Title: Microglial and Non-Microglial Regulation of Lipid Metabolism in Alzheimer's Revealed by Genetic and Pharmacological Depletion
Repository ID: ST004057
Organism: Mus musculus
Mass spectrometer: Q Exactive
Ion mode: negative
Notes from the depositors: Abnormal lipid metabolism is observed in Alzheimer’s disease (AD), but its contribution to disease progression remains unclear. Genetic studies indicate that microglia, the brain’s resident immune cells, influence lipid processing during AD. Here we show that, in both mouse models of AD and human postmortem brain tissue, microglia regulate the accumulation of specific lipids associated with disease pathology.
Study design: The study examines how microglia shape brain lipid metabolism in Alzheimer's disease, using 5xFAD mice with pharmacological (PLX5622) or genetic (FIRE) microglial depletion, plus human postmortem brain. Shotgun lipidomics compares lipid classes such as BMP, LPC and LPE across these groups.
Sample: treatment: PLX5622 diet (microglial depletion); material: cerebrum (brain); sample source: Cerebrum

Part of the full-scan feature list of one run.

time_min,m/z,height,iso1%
3.38,880.510,1.5e4,-
3.38,673.552,1.4e4,-
3.38,820.560,1.2e4,-
3.38,780.527,1.1e4,-
3.38,714.369,1.0e4,-
3.38,624.299,1.0e4,-
3.38,827.449,1.0e4,-
3.38,696.415,9.1e3,-
3.38,902.951,8.9e3,-
3.38,784.502,8.7e3,-
3.38,777.561,8.0e3,-
3.38,864.565,7.9e3,-
3.38,792.357,7.8e3,-
3.38,586.495,7.8e3,-
3.38,739.001,7.4e3,-
3.38,861.546,7.3e3,-
3.38,949.504,7.0e3,-
3.38,719.284,6.9e3,-
3.38,894.444,5.6e3,-
3.39,691.526,1.8e4,40
3.39,640.263,1.2e4,-
3.39,724.483,8.8e3,-
3.39,556.315,8.6e3,-
3.39,686.995,8.6e3,-
3.39,595.282,8.1e3,-
3.39,821.002,7.8e3,-
3.39,766.936,7.2e3,-
3.39,922.850,6.7e3,-
3.39,819.530,5.3e3,-
3.39,661.956,5.1e3,-
3.40,759.937,6.5e3,-
3.44,769.958,4.4e3,-
3.44,782.487,9.6e3,-
3.44,582.276,8.6e3,-
3.44,617.076,8.2e3,-
3.44,855.462,7.9e3,-
3.44,621.009,6.9e3,-
3.44,721.281,6.6e3,-
3.45,958.789,1.8e4,51
3.45,764.521,1.7e4,-
3.45,762.346,1.7e4,-
3.45,812.535,1.4e4,-
3.45,798.482,1.3e4,-
3.45,761.491,1.2e4,-
3.45,783.464,1.1e4,-
3.45,771.528,1.1e4,-
3.45,766.513,1.1e4,-
3.45,886.604,1.1e4,-
3.45,971.765,1.0e4,-
3.45,860.589,9.2e3,-
3.45,558.330,8.9e3,-
3.45,692.958,8.7e3,-
3.45,778.573,8.7e3,-
3.45,949.504,8.6e3,-
3.45,589.185,8.4e3,-
3.45,899.206,7.8e3,-
3.45,575.442,7.5e3,-
3.45,907.635,7.4e3,-
3.45,794.566,7.3e3,-
3.45,805.517,7.2e3,-
3.45,714.965,7.1e3,-
3.45,796.966,6.8e3,-
3.45,878.928,6.6e3,-
3.45,771.028,6.5e3,-
3.45,757.012,6.4e3,-
3.45,778.954,6.4e3,-
3.45,822.999,6.4e3,-
3.45,752.959,6.4e3,-
3.45,629.489,6.2e3,-
3.45,741.166,6.2e3,-
3.45,751.000,6.0e3,-
3.45,835.017,5.2e3,-
3.46,674.482,1.7e4,-
3.46,565.437,1.5e4,-
3.46,943.799,1.2e4,-
3.46,905.619,1.1e4,-
3.46,879.604,1.1e4,-
3.46,665.438,9.9e3,-
3.46,814.558,9.0e3,-
3.46,766.568,8.9e3,-
3.46,833.551,8.7e3,-
3.46,828.510,7.8e3,-
3.46,735.977,7.7e3,-
3.46,979.514,7.7e3,-
3.46,784.503,7.2e3,-
3.46,784.547,7.2e3,-
3.46,861.546,6.9e3,-
3.46,657.532,6.7e3,-
3.46,984.972,5.8e3,-
3.46,821.564,5.3e3,-
3.47,761.514,1.8e4,-
3.47,792.543,1.6e4,-
3.47,776.506,1.6e4,-
3.47,809.515,1.5e4,-
3.47,910.550,1.4e4,-
3.47,658.380,1.3e4,-
3.47,769.500,1.3e4,-
3.47,643.381,1.2e4,-
3.47,757.383,1.1e4,-
3.47,840.563,1.1e4,-
3.47,841.499,1.0e4,-
3.47,808.547,9.9e3,-
3.47,725.936,7.9e3,-
3.47,854.494,7.9e3,-
3.47,736.438,7.5e3,-
3.47,821.514,6.2e3,-
3.50,724.944,5.8e3,-
3.51,764.939,5.2e3,-
3.51,554.952,5.8e3,-
3.53,737.491,1.0e4,-
3.53,842.588,8.3e3,-
3.53,794.567,7.7e3,-
3.53,777.944,7.5e3,-
3.53,840.952,7.1e3,-
3.53,592.965,6.5e3,-
3.53,866.856,6.0e3,-
3.53,574.955,5.9e3,-
3.53,792.951,5.9e3,-
3.53,585.051,5.1e3,-
3.54,922.850,6.9e3,-
3.54,680.955,4.8e3,-
3.55,950.970,6.5e3,-
3.55,952.928,6.2e3,-
3.55,875.926,5.3e3,-
3.57,757.012,6.8e3,-
3.57,653.034,5.8e3,-
3.57,740.441,5.5e3,-
3.57,800.864,4.5e3,-
3.58,696.415,8.7e3,-
3.58,886.604,6.6e3,-
3.58,845.563,1.3e4,-
3.58,696.352,1.0e4,-
3.58,845.644,1.0e4,-
3.58,979.514,1.0e4,-
3.58,971.765,1.0e4,-
3.58,862.605,9.9e3,-
3.58,860.635,9.4e3,-
3.58,862.652,8.9e3,-
3.58,777.019,8.5e3,-
3.58,868.560,8.3e3,-
3.58,860.589,8.2e3,-
3.58,784.502,7.5e3,-
3.58,949.504,7.5e3,-
3.58,757.383,6.7e3,-
3.58,843.548,6.5e3,-
3.58,741.165,5.7e3,-
3.58,635.339,5.5e3,-
3.58,629.489,5.5e3,-
3.58,619.012,5.4e3,-
3.58,943.929,5.3e3,-
3.59,723.515,9.7e3,-
3.59,803.053,7.9e3,-
3.59,841.499,7.6e3,-
3.59,806.985,7.4e3,-
3.59,776.957,6.9e3,-
3.59,792.970,6.8e3,-
3.59,766.567,6.5e3,-
3.59,587.048,6.4e3,-
3.59,581.432,6.0e3,-
3.59,570.304,5.9e3,-
3.59,837.013,4.8e3,-
3.59,661.956,4.5e3,-
3.59,726.960,4.1e3,-
3.60,744.552,1.0e4,-
3.60,737.067,7.2e3,-
3.60,954.925,7.1e3,-
3.60,777.561,6.8e3,-
3.60,761.993,6.8e3,-
3.60,566.440,5.8e3,-
3.62,652.965,1.0e4,-
3.62,574.955,1.0e4,-
3.62,739.001,8.3e3,-
3.62,775.933,7.5e3,-
3.62,714.965,6.9e3,-
3.62,643.381,6.5e3,-
3.62,742.997,6.4e3,-
3.62,688.947,6.2e3,-
3.63,877.938,8.4e3,-
3.63,761.491,7.4e3,-
3.63,977.930,7.3e3,-
3.63,661.544,7.0e3,-
3.63,699.494,6.8e3,-
3.63,805.955,6.6e3,-
3.63,719.284,6.4e3,-
3.63,617.355,6.1e3,-
3.63,641.114,5.5e3,-
3.64,693.522,1.1e4,-
3.64,778.954,6.8e3,-
3.64,969.944,5.9e3,-
3.64,828.510,5.4e3,-
3.64,706.939,5.2e3,-
3.65,693.084,6.5e3,-
3.65,923.452,6.1e3,-
3.65,714.369,9.6e3,-
3.65,582.276,5.0e3,-
3.65,800.498,4.1e3,-
3.66,594.288,8.2e3,-
3.66,784.547,6.3e3,-
3.66,797.529,5.9e3,-
3.66,603.061,5.7e3,-
